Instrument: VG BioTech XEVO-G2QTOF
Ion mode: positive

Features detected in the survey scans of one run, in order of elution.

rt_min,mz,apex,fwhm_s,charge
0.81,1302.382,3.8e2,2,-
0.81,1133.480,3.7e2,1,-
0.82,1047.494,8.3e2,1,-
0.82,1216.425,7.8e2,1,-
0.82,293.851,5.7e2,2,-
0.82,714.651,4.8e2,1,-
0.82,1134.430,3.7e2,1,-
0.82,798.607,3.7e2,1,-
0.82,1382.346,3.4e2,1,-
0.82,966.533,8.9e2,1,-
0.82,207.889,8.6e2,2,-
0.82,1090.487,6.8e2,1,-
0.82,1005.520,6.8e2,1,1
0.82,1216.402,5.8e2,1,1
0.82,1257.402,4.3e2,1,1
0.82,1299.399,4.0e2,1,-
0.82,1468.291,4.0e2,1,-
0.82,920.557,3.5e2,1,-
0.82,1089.481,6.2e2,1,-
0.82,1174.435,6.1e2,1,1
0.82,1214.424,6.1e2,2,1
0.82,1092.471,5.8e2,1,-
0.82,921.554,5.7e2,2,-
0.82,1218.429,5.3e2,1,1
0.82,1173.454,4.7e2,2,-
0.82,1299.381,3.9e2,1,-
0.82,1300.383,8.6e2,1,-
0.82,1384.328,5.5e2,1,-
0.82,1006.511,5.5e2,1,-
0.82,1004.522,4.1e2,1,-
0.82,1136.441,3.9e2,1,-
0.82,1342.350,3.9e2,1,-
0.82,1132.464,8.5e2,2,-
0.82,1130.479,6.2e2,1,-
0.82,965.526,5.4e2,1,-
0.82,1131.466,5.2e2,1,-
0.82,1220.398,3.5e2,2,-
0.83,1050.486,7.3e2,1,-
0.83,963.527,6.9e2,1,-
0.83,1218.403,4.8e2,1,-
0.83,1301.362,4.4e2,1,-
0.83,1008.509,4.3e2,1,-
0.83,884.568,4.1e2,1,-
0.83,376.807,6.4e2,2,-
0.83,1384.353,4.5e2,0,-
0.83,1214.447,4.1e2,1,1
0.83,1054.455,3.9e2,1,-
0.83,962.551,7.4e2,1,-
0.83,800.578,6.7e2,1,-
0.83,1132.437,5.5e2,1,1
0.83,1138.432,5.4e2,1,-
0.83,1052.475,5.1e2,1,-
0.83,1304.364,4.7e2,1,1
0.83,1136.400,4.4e2,1,-
0.83,882.554,4.1e2,1,-
0.83,1130.434,3.9e2,1,-
0.83,1222.393,3.5e2,1,-
0.83,1344.350,3.5e2,1,-
0.83,718.613,8.6e2,2,-
0.83,462.771,8.5e2,1,-
0.83,548.678,6.5e2,1,-
0.83,1138.415,3.6e2,1,-
0.83,924.543,3.2e2,2,-
0.83,968.505,6.3e2,1,-
0.83,886.533,5.9e2,1,-
0.83,802.574,5.6e2,2,-
0.83,970.504,4.8e2,1,-
0.83,550.693,3.8e2,1,-
0.83,967.523,3.5e2,1,-
0.84,550.682,7.0e2,1,-
0.84,601.769,9.3e2,1,-
0.84,517.811,6.5e2,1,-
0.84,886.547,4.1e2,1,-
0.84,151.952,4.0e2,1,-
0.84,298.801,6.9e2,1,-
0.84,450.733,5.6e2,1,-
0.84,603.767,4.9e2,1,-
0.84,868.552,3.3e2,0,-
0.84,249.041,4.7e2,2,-
0.84,284.817,4.2e2,1,-
0.84,433.846,3.7e2,1,-
0.84,499.801,3.4e2,1,-
0.84,265.921,8.2e2,1,-
0.84,249.929,5.9e2,1,-
0.84,251.031,5.3e2,1,-
0.84,351.888,4.6e2,1,-
0.84,333.901,3.5e2,1,-
0.84,622.627,3.3e2,1,-
0.84,331.873,9.6e2,1,-
0.84,333.888,6.8e2,1,-
0.84,524.671,4.8e2,0,-
0.84,196.857,4.7e2,1,-
0.84,536.699,4.3e2,1,-
0.84,454.705,3.4e2,1,-
0.85,390.910,6.7e2,1,-
0.85,370.741,4.6e2,1,-
0.85,306.951,3.9e2,1,-
0.85,522.676,3.5e2,1,-
0.85,198.054,9.3e2,0,-
0.85,339.855,3.9e2,1,-
